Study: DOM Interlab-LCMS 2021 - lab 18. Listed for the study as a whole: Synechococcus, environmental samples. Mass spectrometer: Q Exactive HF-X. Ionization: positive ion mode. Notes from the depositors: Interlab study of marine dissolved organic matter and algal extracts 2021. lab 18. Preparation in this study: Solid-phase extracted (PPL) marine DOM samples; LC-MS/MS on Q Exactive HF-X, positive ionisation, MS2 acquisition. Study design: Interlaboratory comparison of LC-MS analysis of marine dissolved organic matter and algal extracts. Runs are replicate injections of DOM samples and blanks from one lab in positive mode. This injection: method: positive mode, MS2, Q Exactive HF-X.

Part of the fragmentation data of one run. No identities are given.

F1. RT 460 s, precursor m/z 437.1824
437.1785 ... 100
435.1632 ... 30
327.1226 ... 29
389.1595 ... 24
343.1547 ... 24
405.1544 ... 24
403.1749 ... 24
359.1491 ... 23
257.1175 ... 22
283.1333 ... 21
421.1853 ... 21
361.1646 ... 21
269.1182 ... 20
215.1069 ... 20
419.1702 ... 20
311.1277 ... 20
387.1438 ... 20
375.1801 ... 20
435.1989 ... 20
299.1272 ... 19
255.1383 ... 19
329.1378 ... 18
241.1218 ... 18
285.1121 ... 18
345.1322 ... 18
239.1068 ... 18
271.1328 ... 17
255.1017 ... 17
243.1021 ... 16
301.1411 ... 16
229.0859 ... 16
371.1495 ... 16
267.1009 ... 16
317.1380 ... 16
265.1222 ... 16
287.1272 ... 16

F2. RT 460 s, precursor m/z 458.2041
409.1499 ... 100
261.1121 ... 89
331.1178 ... 88
243.1015 ... 85
349.1279 ... 85
119.0858 ... 81
215.1070 ... 80
199.1118 ... 79
399.1799 ... 76
201.0916 ... 75
271.0970 ... 75
255.1017 ... 75
151.0756 ... 74
203.1071 ... 74
241.1227 ... 74
377.1234 ... 74
109.0652 ... 74
303.1226 ... 74
245.1173 ... 73
229.1227 ... 72
289.1068 ... 72
363.1439 ... 71
257.1173 ... 70
271.1332 ... 70
107.0859 ... 68
397.1645 ... 66
423.2016 ... 64
265.1223 ... 63
205.0865 ... 63
281.1180 ... 62
217.1228 ... 61
177.0912 ... 61
229.0861 ... 61
181.0862 ... 61
347.1488 ... 60
217.0865 ... 60

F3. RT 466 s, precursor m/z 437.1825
437.1785 ... 100
435.1631 ... 25
435.1994 ... 21
257.1171 ... 19
359.1486 ... 19
389.1592 ... 19
299.1278 ... 18
285.1125 ... 18
343.1539 ... 18
387.1435 ... 18
421.1856 ... 16
283.1329 ... 16
405.1542 ... 16
403.1750 ... 15
345.1325 ... 15
317.1370 ... 15
213.0911 ... 15
329.1383 ... 15
419.1701 ... 14
231.1014 ... 14
281.1165 ... 14
227.1068 ... 14
377.1579 ... 14
269.1176 ... 13
271.1332 ... 13
255.1383 ... 13
243.1017 ... 13
189.0915 ... 13
301.1431 ... 13
173.0965 ... 13
245.1177 ... 13
285.1478 ... 13
217.0860 ... 13
375.1804 ... 13
315.1223 ... 12
315.1584 ... 12

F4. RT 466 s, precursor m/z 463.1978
463.1940 ... 100
431.1697 ... 18
385.1674 ... 16
461.1791 ... 15
325.1448 ... 13
371.1488 ... 13
415.1747 ... 13
461.2151 ... 13
267.1017 ... 12
109.0651 ... 11
269.1170 ... 11
167.0703 ... 11
135.0807 ... 11
107.0859 ... 11
255.1013 ... 11
211.1114 ... 10
257.1170 ... 10
297.1117 ... 10
369.1324 ... 10
403.1760 ... 10
217.0857 ... 10
201.0909 ... 10
83.0497 ... 10
432.2052 ... 10
271.1328 ... 10
267.1380 ... 10
369.1690 ... 10
309.1483 ... 10
283.1332 ... 10
281.1170 ... 10
343.1536 ... 10
265.1220 ... 10
387.1798 ... 9
231.1017 ... 9
189.0909 ... 9
177.0910 ... 9

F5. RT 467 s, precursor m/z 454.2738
422.2459 ... 100
423.2491 ... 25
454.2723 ... 14
424.2427 ... 14
405.1541 ... 5
299.1278 ... 5
343.1542 ... 5
343.1181 ... 4
437.1814 ... 4
301.1427 ... 4
315.1227 ... 4
377.1593 ... 4
389.1585 ... 4
259.0968 ... 4
363.1434 ... 4
227.1073 ... 4
317.1374 ... 4
273.1120 ... 4
255.1016 ... 4
81.0705 ... 4
285.1122 ... 4
419.1701 ... 4
245.1172 ... 4
333.1326 ... 4
421.1850 ... 4
215.1068 ... 4
269.1172 ... 3
303.1227 ... 3
283.1324 ... 3
287.1281 ... 3
308.1772 ... 3
247.0966 ... 3
359.1489 ... 3
329.1021 ... 3
229.1223 ... 3
203.1068 ... 3

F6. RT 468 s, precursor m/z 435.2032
435.1994 ... 100
433.1841 ... 41
403.1752 ... 26
313.1432 ... 24
271.1328 ... 24
255.1016 ... 24
297.1123 ... 24
357.1703 ... 23
329.1367 ... 22
345.1337 ... 22
285.1124 ... 22
315.1574 ... 22
241.1230 ... 22
341.1388 ... 22
359.1484 ... 21
227.1066 ... 21
417.1893 ... 21
299.1286 ... 20
403.1400 ... 20
269.1174 ... 20
175.0758 ... 20
83.0499 ... 19
213.1271 ... 19
211.1121 ... 19
215.1072 ... 19
343.1181 ... 19
419.1694 ... 19
405.1550 ... 19
245.1180 ... 19
255.1369 ... 18
315.1228 ... 18
173.0961 ... 18
205.0859 ... 18
257.1175 ... 18
217.0864 ... 18
297.1487 ... 18

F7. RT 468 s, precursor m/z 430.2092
189.0912 ... 100
159.0805 ... 96
283.1334 ... 91
215.1071 ... 84
369.1722 ... 83
231.1022 ... 82
241.1224 ... 82
135.0806 ... 81
399.1449 ... 79
371.1500 ... 79
173.0963 ... 78
177.0915 ... 78
303.1229 ... 77
325.1452 ... 76
381.1531 ... 76
201.0912 ... 74
233.1172 ... 73
269.1167 ... 73
255.1015 ... 72
395.1699 ... 72
371.1848 ... 72
227.1070 ... 72
237.1273 ... 72
83.0498 ... 71
223.1120 ... 71
251.1063 ... 71
187.1119 ... 70
245.1173 ... 70
243.1016 ... 69
245.0808 ... 69
297.1491 ... 69
309.1489 ... 68
311.1281 ... 68
112.1124 ... 67
137.0598 ... 66
175.0756 ... 66

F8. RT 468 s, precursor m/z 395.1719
395.1675 ... 100
257.1172 ... 69
363.1432 ... 68
317.1375 ... 68
303.1224 ... 56
301.1437 ... 56
275.1283 ... 56
393.2617 ... 55
377.1583 ... 54
229.1226 ... 53
347.1491 ... 51
215.1069 ... 49
231.1019 ... 49
285.1123 ... 46
345.1332 ... 46
361.1645 ... 45
243.1017 ... 45
289.1436 ... 43
189.0913 ... 43
203.1069 ... 42
259.1331 ... 42
379.1742 ... 41
173.0963 ... 41
287.1283 ... 41
187.1119 ... 40
335.1452 ... 40
319.1525 ... 39
201.0913 ... 38
159.0806 ... 38
229.0863 ... 38
315.1581 ... 38
259.0971 ... 37
213.0913 ... 37
273.1484 ... 36
227.1067 ... 36
241.1228 ... 36

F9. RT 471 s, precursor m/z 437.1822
437.1784 ... 100
435.1627 ... 31
435.1992 ... 26
405.1538 ... 24
343.1534 ... 23
389.1592 ... 20
299.1273 ... 19
243.1022 ... 19
257.1168 ... 18
241.1226 ... 18
387.1430 ... 18
403.1748 ... 17
283.1324 ... 17
359.1488 ... 17
269.1180 ... 17
329.1382 ... 17
287.1277 ... 17
345.1334 ... 16
327.1233 ... 16
285.1126 ... 16
271.1329 ... 16
259.1332 ... 16
303.1221 ... 15
419.1704 ... 15
313.1440 ... 15
297.1495 ... 15
159.0804 ... 15
215.1075 ... 15
201.0913 ... 15
227.1066 ... 15
229.1225 ... 15
245.1172 ... 15
421.1856 ... 15
317.1370 ... 15
377.1566 ... 14
253.1228 ... 14

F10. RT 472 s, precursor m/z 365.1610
365.1567 ... 100
245.1175 ... 55
305.1371 ... 55
287.1278 ... 51
273.1124 ... 48
333.1325 ... 44
229.1224 ... 43
259.1333 ... 42
363.1411 ... 39
199.1119 ... 39
331.1541 ... 38
215.1071 ... 38
227.1069 ... 37
363.1793 ... 36
289.1436 ... 36
213.0914 ... 36
231.1018 ... 34
189.0912 ... 34
347.1484 ... 34
217.1226 ... 33
201.0912 ... 33
173.0963 ... 32
259.0971 ... 31
271.1331 ... 31
243.1384 ... 30
187.1121 ... 30
349.1640 ... 29
317.1382 ... 29
229.0863 ... 29
303.1223 ... 28
255.1019 ... 28
275.1280 ... 27
247.1331 ... 27
347.1845 ... 26
287.1644 ... 26
303.1578 ... 26

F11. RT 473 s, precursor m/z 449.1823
449.1779 ... 100
447.2002 ... 19
394.1779 ... 17
211.1118 ... 17
417.1538 ... 11
430.1545 ... 11
329.1377 ... 11
447.1632 ... 11
295.1339 ... 11
327.1589 ... 10
257.1172 ... 10
357.1333 ... 10
241.1224 ... 9
431.2056 ... 9
343.1536 ... 9
355.1552 ... 9
297.1121 ... 9
245.1174 ... 9
255.1019 ... 9
83.0498 ... 9
215.1066 ... 9
173.0964 ... 9
177.0910 ... 8
297.1476 ... 8
239.1058 ... 8
373.1639 ... 8
285.1485 ... 8
251.1429 ... 8
431.1685 ... 8
269.1172 ... 8
159.0804 ... 8
253.1221 ... 8
223.1119 ... 8
199.1116 ... 8
267.1379 ... 8
217.1228 ... 8

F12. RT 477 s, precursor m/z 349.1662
349.1626 ... 100
289.1432 ... 47
271.1330 ... 35
317.1378 ... 35
243.1382 ... 33
289.1068 ... 33
229.1226 ... 33
257.1174 ... 32
215.1070 ... 32
347.1843 ... 32
185.0963 ... 30
331.1534 ... 29
318.2063 ... 28
201.0913 ... 28
173.0964 ... 28
347.1476 ... 28
231.1018 ... 27
229.0863 ... 27
287.1276 ... 26
273.1488 ... 26
243.1020 ... 26
211.1121 ... 24
201.1276 ... 23
187.1121 ... 23
245.1177 ... 22
199.1121 ... 22
189.0912 ... 22
273.1124 ... 22
203.1069 ... 22
227.1069 ... 22
157.1014 ... 22
217.1225 ... 22
317.1020 ... 21
287.1641 ... 21
275.1281 ... 21
187.0757 ... 20

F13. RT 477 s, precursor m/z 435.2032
435.1993 ... 100
433.1839 ... 49
403.1728 ... 28
315.1230 ... 25
403.1419 ... 25
417.1902 ... 24
283.1334 ... 22
343.1540 ... 22
299.1279 ... 22
255.1020 ... 22
357.1708 ... 22
241.1227 ... 21
359.1484 ... 20
159.0807 ... 20
269.1178 ... 20
375.1432 ... 19
239.1063 ... 19
311.1280 ... 19
281.1171 ... 19
329.1376 ... 19
285.1119 ... 18
255.1374 ... 18
341.1388 ... 18
433.2206 ... 18
297.1488 ... 17
387.1429 ... 17
325.1447 ... 17
177.0912 ... 17
253.1216 ... 16
313.1435 ... 16
267.1376 ... 16
385.1667 ... 16
301.1432 ... 16
331.1526 ... 16
265.1220 ... 16
401.1596 ... 16

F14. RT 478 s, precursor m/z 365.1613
365.1573 ... 100
305.1371 ... 44
245.1175 ... 40
273.1125 ... 38
287.1281 ... 34
333.1326 ... 34
363.1776 ... 31
259.1333 ... 31
363.1410 ... 28
227.1069 ... 28
213.0913 ... 27
229.1225 ... 27
199.1120 ... 27
347.1485 ... 27
243.1381 ... 26
289.1436 ... 25
201.0913 ... 25
215.1071 ... 25
217.1225 ... 25
347.1844 ... 24
331.1534 ... 24
231.1018 ... 24
257.1176 ... 24
187.1121 ... 23
203.1069 ... 23
185.0962 ... 22
243.1018 ... 22
303.1579 ... 22
271.1333 ... 22
275.1281 ... 21
241.1224 ... 21
173.0964 ... 21
107.0861 ... 21
171.1171 ... 20
157.1014 ... 20
133.1015 ... 20

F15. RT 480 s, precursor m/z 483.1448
483.1430 ... 100
93.0705 ... 46
59.0500 ... 44
141.0735 ... 30
89.0426 ... 29
133.1013 ... 26
81.0705 ... 26
85.0655 ... 25
119.0859 ... 24
275.2015 ... 24
389.1587 ... 22
105.0704 ... 22
107.0861 ... 21
481.2061 ... 19
95.0861 ... 19
435.1656 ... 19
121.1019 ... 19
147.1169 ... 19
433.1492 ... 18
405.1546 ... 17
109.0653 ... 17
311.1275 ... 17
123.0808 ... 16
283.1326 ... 16
273.1126 ... 15
285.1120 ... 15
373.1641 ... 15
285.1485 ... 15
313.1432 ... 14
433.1847 ... 14
149.0965 ... 14
111.0809 ... 14
147.0808 ... 14
287.1276 ... 14
133.0684 ... 14
271.0967 ... 14

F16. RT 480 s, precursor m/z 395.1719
395.1677 ... 100
303.1223 ... 57
257.1174 ... 54
363.1421 ... 49
229.1222 ... 48
215.1070 ... 48
301.1440 ... 48
201.0912 ... 47
245.1176 ... 45
217.1221 ... 45
336.1806 ... 44
345.1334 ... 42
275.1282 ... 41
285.1125 ... 41
347.1490 ... 40
185.0960 ... 40
361.1642 ... 40
259.1331 ... 40
377.1590 ... 39
287.1277 ... 38
213.1273 ... 38
276.1594 ... 38
243.1016 ... 38
294.1666 ... 38
203.1071 ... 37
317.1374 ... 37
241.1226 ... 36
333.1693 ... 35
271.0972 ... 35
95.0861 ... 35
259.0974 ... 35
229.0858 ... 34
227.1064 ... 34
299.1646 ... 34
335.1469 ... 34
239.1068 ... 33

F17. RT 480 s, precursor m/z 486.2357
437.1811 ... 100
377.1594 ... 94
327.1232 ... 90
167.0703 ... 87
317.1380 ... 87
359.1494 ... 86
299.1276 ... 86
331.1543 ... 86
387.1436 ... 81
271.0968 ... 81
191.1067 ... 78
107.0860 ... 78
201.0913 ... 77
301.1071 ... 75
243.1020 ... 75
109.0651 ... 74
189.0910 ... 74
83.0497 ... 74
81.0705 ... 74
159.0803 ... 70
153.0546 ... 69
287.1277 ... 69
301.1430 ... 68
203.1068 ... 68
361.1278 ... 67
233.1171 ... 67
437.1447 ... 66
451.1956 ... 66
181.0858 ... 66
185.0966 ... 65
309.1116 ... 65
135.0807 ... 65
213.0916 ... 65
283.1333 ... 64
173.0963 ... 64
195.1020 ... 64

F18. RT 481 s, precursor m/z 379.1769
379.1727 ... 100
347.1481 ... 49
377.1575 ... 45
319.1529 ... 44
301.1439 ... 42
287.1281 ... 40
227.1069 ... 38
259.1333 ... 37
377.1937 ... 37
199.1121 ... 35
361.1643 ... 34
245.1175 ... 34
329.1386 ... 33
241.1224 ... 31
345.1695 ... 30
231.1022 ... 30
243.1019 ... 29
257.1539 ... 29
269.1175 ... 29
215.1068 ... 28
213.1274 ... 28
229.1227 ... 28
257.1176 ... 27
317.1741 ... 27
273.1127 ... 27
171.1170 ... 27
271.1324 ... 26
243.1383 ... 25
273.1490 ... 25
173.0961 ... 25
317.1374 ... 25
285.1483 ... 25
303.1595 ... 25
319.1157 ... 24
187.1121 ... 24
331.1532 ... 24

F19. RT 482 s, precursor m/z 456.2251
407.1703 ... 100
243.1013 ... 71
347.1469 ... 68
229.1229 ... 66
73.0656 ... 61
389.1598 ... 59
257.1172 ... 58
121.0652 ... 55
275.1276 ... 55
245.1174 ... 55
259.1330 ... 55
375.1438 ... 54
131.0704 ... 54
303.1226 ... 54
345.1332 ... 54
271.0962 ... 53
285.1122 ... 52
315.1227 ... 50
147.0805 ... 50
201.0913 ... 50
269.1169 ... 49
167.0704 ... 49
163.0754 ... 49
261.1119 ... 48
363.1437 ... 48
405.1545 ... 48
179.1067 ... 47
133.1013 ... 47
313.1069 ... 47
161.0962 ... 47
271.1330 ... 47
287.1276 ... 46
283.1324 ... 46
95.0860 ... 46
329.1379 ... 45
259.0961 ... 45

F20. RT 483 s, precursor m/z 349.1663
159.0654 ... 100
349.1624 ... 94
289.1432 ... 45
229.1226 ... 43
317.1378 ... 41
257.1177 ... 37
271.1329 ... 33
347.1845 ... 33
215.1071 ... 31
127.0393 ... 31
347.1470 ... 31
185.0965 ... 30
289.1076 ... 29
275.1278 ... 28
243.1384 ... 27
173.0964 ... 27
213.0912 ... 27
227.1067 ... 27
245.1179 ... 25
331.1533 ... 25
229.0863 ... 24
199.1120 ... 24
201.0913 ... 24
318.2061 ... 24
243.1023 ... 23
187.1120 ... 23
203.1071 ... 23
157.1013 ... 23
231.1020 ... 23
287.1275 ... 22
273.1129 ... 22
287.1644 ... 22
213.1278 ... 22
273.1485 ... 20
317.1012 ... 20
119.0859 ... 20

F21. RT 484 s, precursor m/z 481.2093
481.2052 ... 100
479.1890 ... 58
431.1701 ... 45
403.1755 ... 40
267.1388 ... 38
329.1379 ... 35
267.1019 ... 35
385.1643 ... 35
285.1121 ... 33
107.0861 ... 33
387.1798 ... 33
449.1812 ... 32
241.1226 ... 31
371.1491 ... 31
181.0860 ... 31
433.1854 ... 31
283.1329 ... 31
81.0704 ... 31
433.1489 ... 30
245.1173 ... 30
135.0805 ... 30
447.2009 ... 29
185.0961 ... 29
359.1489 ... 29
177.0911 ... 29
167.0704 ... 28
297.1483 ... 28
389.1589 ... 28
173.0964 ... 28
415.1742 ... 28
119.0857 ... 28
327.1590 ... 28
189.0910 ... 27
465.1749 ... 27
217.0860 ... 27
199.1119 ... 27

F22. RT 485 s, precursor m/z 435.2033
435.1994 ... 100
433.1841 ... 40
343.1539 ... 27
433.2202 ... 26
357.1701 ... 26
269.1174 ... 25
417.1908 ... 24
403.1374 ... 21
403.1743 ... 20
401.1591 ... 20
325.1438 ... 20
385.1663 ... 20
227.1071 ... 19
213.0912 ... 19
299.1279 ... 19
297.1485 ... 19
359.1483 ... 19
297.1132 ... 19
215.1068 ... 18
241.1225 ... 18
109.0653 ... 18
239.1067 ... 18
255.1377 ... 17
225.1276 ... 17
257.1182 ... 17
83.0498 ... 17
375.1797 ... 17
135.0808 ... 17
267.1384 ... 17
315.1224 ... 17
311.1277 ... 17
253.1228 ... 17
231.1020 ... 17
283.1327 ... 16
405.1543 ... 16
285.1123 ... 16

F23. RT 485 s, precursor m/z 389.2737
389.2724 ... 100
125.0964 ... 19
277.2165 ... 15
107.0860 ... 13
269.1180 ... 13
329.1372 ... 12
203.1282 ... 12
109.1016 ... 11
97.1017 ... 11
227.1067 ... 10
239.1066 ... 9
67.0550 ... 9
81.0705 ... 9
241.1227 ... 9
255.1385 ... 8
135.0808 ... 8
331.1534 ... 8
269.1533 ... 8
173.0964 ... 8
297.1128 ... 8
225.1279 ... 8
329.1730 ... 8
119.0858 ... 7
283.1328 ... 7
121.1015 ... 7
271.1335 ... 7
253.1225 ... 7
255.1019 ... 7
297.1496 ... 7
311.1277 ... 7
257.1174 ... 6
357.1699 ... 6
313.1444 ... 6
243.1018 ... 6
95.0860 ... 6
339.1436 ... 6

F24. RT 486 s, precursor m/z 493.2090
493.2042 ... 100
491.1899 ... 30
295.1330 ... 15
269.1169 ... 15
443.1702 ... 15
417.1546 ... 15
383.1497 ... 15
433.1857 ... 14
461.1798 ... 13
167.0705 ... 13
189.0913 ... 13
253.1227 ... 13
107.0859 ... 13
203.1070 ... 13
93.0706 ... 13
415.1757 ... 13
357.1341 ... 13
257.1171 ... 12
81.0706 ... 12
491.2266 ... 12
337.1436 ... 12
191.0700 ... 12
95.0496 ... 12
445.1859 ... 12
177.0913 ... 12
135.0806 ... 12
385.1648 ... 11
255.1015 ... 11
273.1118 ... 11
311.1641 ... 11
281.1178 ... 11
181.0858 ... 11
341.1387 ... 11
297.1121 ... 11
475.1964 ... 11
287.1281 ... 11

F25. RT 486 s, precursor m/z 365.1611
365.1559 ... 100
245.1175 ... 63
305.1378 ... 62
229.1225 ... 52
273.1123 ... 52
227.1069 ... 47
363.1782 ... 47
333.1324 ... 47
287.1278 ... 47
331.1539 ... 46
257.1175 ... 44
259.1336 ... 42
243.1381 ... 41
213.0911 ... 41
303.1587 ... 40
185.0964 ... 40
231.1018 ... 39
217.1228 ... 39
289.1432 ... 39
187.1119 ... 36
215.1070 ... 36
199.1121 ... 35
201.0910 ... 35
189.0912 ... 34
173.0962 ... 34
275.1277 ... 34
271.1328 ... 33
107.0860 ... 33
287.1641 ... 33
201.1275 ... 32
303.1219 ... 32
229.0865 ... 32
273.1483 ... 32
315.1598 ... 31
349.1637 ... 31
171.1169 ... 31

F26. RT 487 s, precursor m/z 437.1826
437.1784 ... 100
435.1997 ... 32
435.1631 ... 22
343.1533 ... 21
389.1593 ... 20
403.1745 ... 20
345.1326 ... 19
301.1427 ... 19
359.1490 ... 18
171.1170 ... 17
405.1534 ... 17
257.1171 ... 17
387.1440 ... 16
329.1378 ... 16
227.1067 ... 16
199.1120 ... 16
271.1334 ... 16
269.1179 ... 16
285.1121 ... 15
297.1494 ... 15
241.1224 ... 15
283.1332 ... 15
157.1013 ... 15
361.1651 ... 15
135.0803 ... 15
123.0808 ... 14
317.1364 ... 14
243.1379 ... 14
255.1382 ... 14
327.1227 ... 14
253.1227 ... 14
109.0653 ... 14
273.1124 ... 14
311.1270 ... 14
315.1230 ... 14
83.0497 ... 14

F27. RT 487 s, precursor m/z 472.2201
423.1656 ... 100
81.0705 ... 58
121.1015 ... 56
285.1123 ... 56
175.0754 ... 56
109.0653 ... 54
245.1174 ... 51
107.0859 ... 51
201.0909 ... 51
275.1277 ... 50
93.0704 ... 50
287.1279 ... 49
95.0861 ... 47
331.1174 ... 47
317.1375 ... 47
231.1016 ... 46
217.0862 ... 45
391.1390 ... 45
437.1815 ... 44
83.0497 ... 44
259.1321 ... 42
255.1379 ... 42
291.1222 ... 42
215.1073 ... 42
303.1225 ... 41
227.1070 ... 41
173.0965 ... 41
257.1172 ... 41
269.1171 ... 40
285.1486 ... 40
405.1539 ... 40
205.0860 ... 40
363.1434 ... 40
253.1225 ... 40
229.0855 ... 39
97.0652 ... 39

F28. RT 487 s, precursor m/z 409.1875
409.1833 ... 100
299.1275 ... 57
271.1331 ... 51
377.1601 ... 50
257.1178 ... 50
359.1488 ... 47
317.1377 ... 43
375.1806 ... 41
331.1530 ... 41
241.1225 ... 40
285.1118 ... 39
391.1754 ... 39
229.1225 ... 38
315.1585 ... 37
201.0911 ... 37
393.1916 ... 37
95.0498 ... 37
243.1017 ... 37
273.1123 ... 36
255.1380 ... 35
215.1068 ... 35
289.1425 ... 35
313.1440 ... 34
285.1486 ... 34
177.0910 ... 34
287.1274 ... 33
361.1643 ... 33
203.1068 ... 33
407.1659 ... 32
347.1477 ... 32
275.1282 ... 32
227.1070 ... 31
229.0864 ... 31
303.1225 ... 30
173.0964 ... 30
211.1122 ... 30

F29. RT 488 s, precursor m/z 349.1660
349.1626 ... 100
289.1432 ... 48
258.1120 ... 43
318.1334 ... 43
317.1382 ... 42
229.1225 ... 39
271.1329 ... 37
215.1068 ... 36
347.1846 ... 33
257.1170 ... 33
347.1470 ... 32
187.1119 ... 30
185.0962 ... 29
227.1068 ... 28
201.0912 ... 28
289.1071 ... 27
229.0863 ... 27
331.1536 ... 27
243.1382 ... 27
199.1120 ... 27
231.1018 ... 26
287.1274 ... 25
173.0963 ... 25
241.1224 ... 25
245.1175 ... 24
213.0912 ... 24
275.1267 ... 24
273.1485 ... 24
189.0911 ... 24
157.1014 ... 23
213.1276 ... 22
273.1123 ... 22
211.1111 ... 22
203.1067 ... 22
197.0963 ... 22
255.1379 ... 22

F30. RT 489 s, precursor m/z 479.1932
479.1887 ... 100
477.2095 ... 21
327.1220 ... 18
477.1739 ... 15
283.1334 ... 15
431.1700 ... 14
447.1647 ... 13
297.1486 ... 13
215.1069 ... 12
371.1494 ... 12
273.1126 ... 11
125.0600 ... 11
239.1066 ... 11
387.1446 ... 11
341.1382 ... 11
267.1381 ... 11
309.1487 ... 11
313.1433 ... 11
403.1753 ... 11
285.1124 ... 11
121.0651 ... 11
163.0755 ... 11
281.1175 ... 10
417.1907 ... 10
231.1022 ... 10
133.1013 ... 10
355.1539 ... 10
119.0859 ... 10
201.0912 ... 10
369.1331 ... 10
203.1066 ... 10
243.1018 ... 10
93.0704 ... 10
339.1595 ... 10
213.0909 ... 10
357.1694 ... 9

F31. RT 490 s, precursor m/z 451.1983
451.1934 ... 100
449.1779 ... 52
288.2899 ... 32
449.2151 ... 29
419.1692 ... 28
341.1389 ... 24
401.1591 ... 22
281.1176 ... 21
373.1647 ... 20
417.1904 ... 20
403.1740 ... 20
357.1698 ... 19
313.1433 ... 19
359.1484 ... 19
283.1327 ... 18
227.1066 ... 17
83.0498 ... 17
299.1279 ... 17
433.1852 ... 17
239.1068 ... 17
271.1325 ... 17
175.0754 ... 17
253.1218 ... 17
297.1490 ... 17
327.1237 ... 16
161.0963 ... 16
199.1116 ... 16
311.1283 ... 16
245.1173 ... 16
269.1165 ... 16
167.0702 ... 16
435.2008 ... 16
255.1379 ... 15
331.1521 ... 15
177.0910 ... 15
285.1482 ... 15

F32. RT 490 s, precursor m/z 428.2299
393.1901 ... 100
379.1742 ... 98
259.1338 ... 81
361.1641 ... 79
227.1068 ... 78
273.1131 ... 77
243.1022 ... 75
369.1703 ... 75
257.1179 ... 74
201.0911 ... 74
231.1017 ... 73
245.1176 ... 73
377.1595 ... 71
317.1384 ... 71
295.1330 ... 71
189.0913 ... 70
109.0652 ... 68
203.1068 ... 68
239.1066 ... 68
173.0963 ... 68
175.0755 ... 67
301.1436 ... 66
333.1696 ... 66
83.0497 ... 66
135.0806 ... 65
289.1067 ... 64
397.1646 ... 64
81.0705 ... 63
215.1069 ... 62
229.1223 ... 62
261.1118 ... 62
289.1437 ... 61
335.1487 ... 61
101.0602 ... 60
315.1591 ... 58
233.1171 ... 58

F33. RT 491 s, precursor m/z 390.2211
390.2195 ... 100
388.2593 ... 5
99.0810 ... 5
71.0862 ... 4
313.1436 ... 4
119.0858 ... 3
81.0705 ... 3
271.1326 ... 3
354.2433 ... 3
329.1383 ... 3
329.1738 ... 3
359.1476 ... 3
297.1130 ... 3
299.1280 ... 3
331.1528 ... 3
269.1171 ... 3
159.1169 ... 3
93.0704 ... 3
357.1689 ... 3
131.0856 ... 3
227.1071 ... 3
388.3207 ... 3
107.0859 ... 2
241.1224 ... 2
121.1015 ... 2
225.1277 ... 2
183.1171 ... 2
229.1222 ... 2
271.0964 ... 2
145.1014 ... 2
285.1491 ... 2
164.1073 ... 2
97.0654 ... 2
239.1064 ... 2
243.1381 ... 2
255.1377 ... 2

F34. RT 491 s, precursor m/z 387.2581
387.2564 ... 100
97.0653 ... 12
95.0861 ... 6
119.0859 ... 6
185.1326 ... 6
133.1014 ... 6
327.1588 ... 6
93.0704 ... 6
81.0706 ... 6
267.1379 ... 5
121.1015 ... 5
57.0343 ... 5
241.1225 ... 5
107.0859 ... 5
275.2006 ... 5
159.1172 ... 5
105.0704 ... 5
161.1326 ... 5
269.1174 ... 5
69.0706 ... 4
327.1230 ... 4
147.1170 ... 4
281.1174 ... 4
295.1334 ... 4
145.1014 ... 4
99.0811 ... 4
161.0959 ... 4
109.0652 ... 4
267.1018 ... 4
109.1016 ... 4
157.1012 ... 4
171.1168 ... 4
123.0808 ... 4
189.0909 ... 4
227.1066 ... 4
283.1326 ... 4

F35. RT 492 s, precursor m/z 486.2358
437.1811 ... 100
83.0498 ... 70
227.1065 ... 68
177.0911 ... 66
203.1066 ... 66
123.0807 ... 61
377.1593 ... 61
135.0804 ... 60
215.1071 ... 60
391.1753 ... 60
317.1379 ... 57
329.1380 ... 57
207.1018 ... 57
109.0652 ... 56
189.0908 ... 56
259.0965 ... 55
187.1118 ... 55
251.1063 ... 54
211.1122 ... 54
245.1175 ... 54
181.0857 ... 54
419.1693 ... 53
107.0859 ... 52
109.1014 ... 52
303.1228 ... 50
173.0961 ... 50
285.1112 ... 49
163.0752 ... 48
175.0754 ... 48
239.1061 ... 48
297.1485 ... 48
185.0964 ... 48
247.0961 ... 47
405.1553 ... 47
271.1328 ... 47
451.1982 ... 47

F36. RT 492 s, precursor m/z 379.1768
379.1729 ... 100
100.1126 ... 86
347.1484 ... 43
241.1224 ... 42
377.1572 ... 42
319.1529 ... 41
259.1328 ... 41
301.1438 ... 40
287.1274 ... 39
245.1175 ... 36
377.1948 ... 33
329.1394 ... 32
215.1070 ... 32
217.1228 ... 31
155.1066 ... 30
231.1015 ... 30
345.1695 ... 29
269.1173 ... 29
213.0915 ... 29
273.1481 ... 28
257.1175 ... 28
227.1069 ... 28
243.1382 ... 28
285.1487 ... 28
171.1171 ... 28
213.1275 ... 27
173.0965 ... 27
201.0911 ... 27
303.1591 ... 26
109.1016 ... 26
199.1116 ... 26
203.1069 ... 26
361.1635 ... 25
259.0974 ... 25
187.1329 ... 25
229.1228 ... 25

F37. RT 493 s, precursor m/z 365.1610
365.1569 ... 100
245.1176 ... 55
273.1121 ... 52
363.1790 ... 51
305.1369 ... 50
333.1324 ... 48
229.1226 ... 45
227.1071 ... 45
287.1279 ... 44
259.1332 ... 42
271.1334 ... 42
243.1382 ... 39
215.1071 ... 38
217.1226 ... 38
331.1534 ... 37
189.0914 ... 37
185.0963 ... 36
199.1119 ... 36
289.1436 ... 36
303.1590 ... 36
173.0963 ... 34
231.1382 ... 34
187.1120 ... 34
231.1022 ... 33
285.1484 ... 33
201.0912 ... 32
157.1014 ... 31
171.1169 ... 30
347.1848 ... 30
203.1069 ... 30
333.1678 ... 30
291.1224 ... 29
287.1636 ... 29
319.1529 ... 29
243.1021 ... 28
273.1490 ... 28

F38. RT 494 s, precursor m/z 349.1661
349.1627 ... 100
289.1435 ... 54
229.1226 ... 45
317.1382 ... 44
347.1843 ... 42
271.1331 ... 40
257.1175 ... 38
347.1479 ... 36
243.1383 ... 35
215.1071 ... 35
273.1487 ... 31
227.1069 ... 31
287.1280 ... 30
201.0912 ... 30
231.1021 ... 30
187.1120 ... 30
331.1533 ... 29
289.1068 ... 28
203.1068 ... 27
275.1268 ... 27
229.0863 ... 27
213.0913 ... 26
245.1177 ... 25
189.0913 ... 25
299.1268 ... 25
227.1432 ... 24
243.1019 ... 24
211.1120 ... 24
213.1277 ... 24
199.1120 ... 24
157.1014 ... 23
259.1335 ... 23
159.0807 ... 23
287.1639 ... 22
303.1585 ... 22
171.1169 ... 22

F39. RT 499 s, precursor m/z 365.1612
365.1565 ... 100
245.1176 ... 66
363.1790 ... 56
287.1277 ... 51
259.1332 ... 51
305.1382 ... 50
273.1125 ... 47
151.0755 ... 45
289.1432 ... 44
333.1332 ... 43
227.1067 ... 42
229.1224 ... 40
217.1224 ... 38
231.1017 ... 38
303.1587 ... 38
347.1852 ... 37
173.0964 ... 37
185.0965 ... 37
213.0912 ... 36
215.1071 ... 36
189.0914 ... 35
187.1120 ... 35
271.1329 ... 34
243.1382 ... 33
199.1122 ... 32
123.0808 ... 32
176.0710 ... 31
83.0498 ... 31
212.1186 ... 31
331.1535 ... 31
333.1685 ... 31
157.1015 ... 30
203.1068 ... 30
201.0913 ... 30
162.0554 ... 30
243.1021 ... 30

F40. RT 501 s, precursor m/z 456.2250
243.1017 ... 100
109.0652 ... 96
163.0755 ... 89
349.1283 ... 89
287.1278 ... 88
203.1068 ... 87
229.1225 ... 86
345.1332 ... 86
215.1069 ... 86
454.2952 ... 85
303.1228 ... 84
315.1226 ... 83
201.0909 ... 83
217.1223 ... 81
299.1279 ... 79
189.0912 ... 78
377.1602 ... 78
227.1068 ... 77
245.1171 ... 74
361.1644 ... 74
83.0498 ... 73
407.1707 ... 72
363.1444 ... 72
301.1438 ... 72
133.1015 ... 71
107.0860 ... 70
347.1489 ... 70
259.0967 ... 70
135.0805 ... 70
379.1749 ... 69
289.1070 ... 68
257.1170 ... 67
331.1530 ... 67
123.0807 ... 66
271.1328 ... 66
217.0863 ... 65
